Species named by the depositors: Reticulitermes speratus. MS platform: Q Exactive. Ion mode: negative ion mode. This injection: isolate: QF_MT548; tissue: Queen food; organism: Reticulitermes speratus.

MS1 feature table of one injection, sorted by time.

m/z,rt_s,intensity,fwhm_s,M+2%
450.8693,1745,4.7e4,12,-
356.8325,1745,4.7e4,14,-
327.9571,1745,4.6e4,7,-
337.8643,1745,4.6e4,8,-
428.8287,1745,4.4e4,10,-
266.9697,1745,4.1e4,7,-
252.9174,1745,4.0e4,7,-
518.2403,1745,4.0e4,10,-
440.7949,1745,3.8e4,8,-
239.9502,1745,3.8e4,10,-
474.8354,1745,3.8e4,7,-
311.8532,1745,3.8e4,7,-
227.8947,1745,3.7e4,8,-
506.7820,1745,3.6e4,10,-
336.8603,1745,3.6e4,8,-
264.0314,1745,3.6e4,7,-
338.8764,1745,3.3e4,10,-
257.9145,1745,3.3e4,7,-
520.7796,1745,3.2e4,7,-
475.8139,1745,3.1e4,7,-
299.9623,1745,3.0e4,7,-
454.7922,1745,2.9e4,14,-
305.8622,1745,2.7e4,7,-
526.8486,1745,2.4e4,12,-
317.8931,1745,2.3e4,10,-
225.9608,1745,2.3e4,7,-
229.8748,1745,1.9e4,7,-
434.8579,1750,1.2e4,94,-
463.7940,1755,9.2e4,12,-
436.8179,1755,8.5e4,8,-
420.8437,1755,8.1e4,8,-
413.7940,1755,8.1e4,13,-
551.8477,1755,7.8e4,12,-
390.8728,1755,7.5e4,8,-
530.8077,1755,6.9e4,24,-
613.7218,1755,6.8e4,13,-
570.7717,1755,6.0e4,20,-
526.8130,1755,6.0e4,12,-
416.8494,1755,5.2e4,8,-
432.8232,1755,5.2e4,8,-
523.8161,1755,4.4e4,13,-
379.8646,1755,4.3e4,20,-
744.6762,1755,4.1e4,13,-
728.7024,1755,3.5e4,13,-
662.7178,1755,3.5e4,13,-
525.8462,1755,3.5e4,8,-
617.7404,1755,3.3e4,12,-
609.7746,1755,3.1e4,12,-
659.7217,1755,3.1e4,13,-
505.8062,1755,2.9e4,8,-
547.7332,1755,2.5e4,13,-
484.8371,1755,2.4e4,12,-
596.7615,1755,2.4e4,8,-
724.7079,1755,2.2e4,13,-
434.8221,1755,1.8e4,20,-
683.7051,1755,1.7e4,13,-
348.8724,1755,1.7e4,8,-
450.8697,1755,1.7e4,17,-
543.7676,1755,1.6e4,8,-
689.7211,1755,1.5e4,13,-
434.8960,1755,1.4e4,22,-
453.8092,1755,1.3e4,13,-
361.8917,1755,8.3e3,11,-
348.8722,1765,1.8e4,11,-
719.5399,1765,1.7e4,16,-
351.8706,1765,1.7e4,11,-
484.8366,1765,1.6e4,9,-
661.7161,1767,9.5e4,16,-
362.8776,1767,8.6e4,8,-
350.8602,1767,8.4e4,11,-
416.8489,1767,6.9e4,8,-
654.7250,1767,4.4e4,7,-
432.8232,1767,3.6e4,8,-
424.9892,1769,9.4e4,2664,-
233.9314,1769,9.0e4,8,-
247.9838,1769,7.8e4,10,-
232.9324,1769,7.3e4,8,-
306.8605,1769,5.6e4,8,-
309.8582,1769,5.4e4,10,-
506.7822,1769,5.3e4,8,-
505.8051,1769,5.3e4,6,-
516.7904,1769,4.6e4,10,-
225.8979,1769,4.5e4,8,-
257.9204,1769,4.3e4,8,-
488.8305,1769,4.1e4,8,-
504.8059,1769,3.9e4,10,-
520.7790,1769,3.6e4,8,-
251.9834,1769,3.6e4,10,-
360.8533,1769,3.5e4,239,-
229.9378,1769,3.2e4,8,-
578.7918,1769,3.2e4,48,-
425.8441,1769,3.2e4,12,-
305.8617,1769,2.9e4,10,-
386.8630,1769,2.8e4,12,-
340.2056,1769,2.7e4,10,-
440.7942,1769,2.7e4,16,-
461.8085,1769,2.7e4,12,-
241.9473,1769,2.1e4,12,-
336.8605,1771,3.8e4,10,-
488.8118,1771,3.5e4,14,-
